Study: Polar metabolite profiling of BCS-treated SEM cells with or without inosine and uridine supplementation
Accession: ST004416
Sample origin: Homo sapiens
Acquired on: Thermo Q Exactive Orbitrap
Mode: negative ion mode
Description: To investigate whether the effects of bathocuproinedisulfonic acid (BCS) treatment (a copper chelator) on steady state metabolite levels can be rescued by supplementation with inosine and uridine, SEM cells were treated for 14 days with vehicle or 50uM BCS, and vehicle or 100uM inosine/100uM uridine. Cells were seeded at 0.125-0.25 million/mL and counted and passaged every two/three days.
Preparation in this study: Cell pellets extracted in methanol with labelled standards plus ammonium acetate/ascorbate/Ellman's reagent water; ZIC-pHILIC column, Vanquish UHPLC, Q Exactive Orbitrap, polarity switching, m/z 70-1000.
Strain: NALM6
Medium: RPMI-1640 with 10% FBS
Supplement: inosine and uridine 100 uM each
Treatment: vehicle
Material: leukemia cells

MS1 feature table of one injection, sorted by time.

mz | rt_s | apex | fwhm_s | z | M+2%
201.982 | 378 | 3.1e5 | 17 | - | -
198.003 | 378 | 2.2e5 | 9 | - | -
201.002 | 378 | 2.2e5 | 17 | - | -
406.992 | 379 | 1.8e6 | 10 | 1 | -
394.749 | 379 | 1.3e6 | 8 | - | -
274.025 | 379 | 9.3e5 | 12 | - | -
425.003 | 379 | 4.2e5 | 8 | - | -
290.033 | 379 | 2.8e5 | 9 | - | -
417.950 | 379 | 1.8e5 | 10 | - | -
373.022 | 381 | 9.0e5 | 16 | - | -
333.047 | 381 | 7.9e5 | 12 | - | -
124.995 | 381 | 5.3e5 | 13 | - | -
153.990 | 381 | 4.4e5 | 7 | - | -
133.016 | 381 | 3.8e5 | 21 | - | -
306.035 | 382 | 1.4e6 | 14 | - | -
493.064 | 382 | 3.8e5 | 16 | - | -
228.997 | 382 | 3.7e5 | 12 | - | -
151.062 | 382 | 3.3e5 | 21 | - | -
315.035 | 382 | 3.2e5 | 14 | - | -
73.029 | 382 | 2.9e5 | 27 | - | -
121.000 | 382 | 2.7e5 | 16 | - | -
137.037 | 382 | 2.0e5 | 22 | - | -
74.025 | 382 | 1.9e5 | 33 | - | -
503.048 | 383 | 4.7e5 | 20 | - | -
335.062 | 383 | 3.1e5 | 17 | - | -
144.003 | 383 | 2.8e5 | 6 | - | -
173.014 | 383 | 2.8e5 | 6 | - | -
151.994 | 383 | 2.4e5 | 15 | - | -
108.004 | 383 | 2.2e5 | 5 | - | -
151.027 | 383 | 2.1e5 | 7 | - | -
101.005 | 383 | 1.9e5 | 9 | - | -
721.159 | 383 | 1.7e5 | 8 | - | -
87.009 | 384 | 1.2e6 | 17 | - | -
218.036 | 384 | 1.0e6 | 12 | - | -
174.013 | 384 | 8.2e5 | 20 | - | -
382.966 | 384 | 7.9e5 | 15 | - | -
291.036 | 384 | 4.3e5 | 23 | - | -
288.975 | 384 | 3.9e5 | 21 | - | -
465.070 | 384 | 3.7e5 | 15 | - | -
394.884 | 384 | 3.6e5 | 9 | - | -
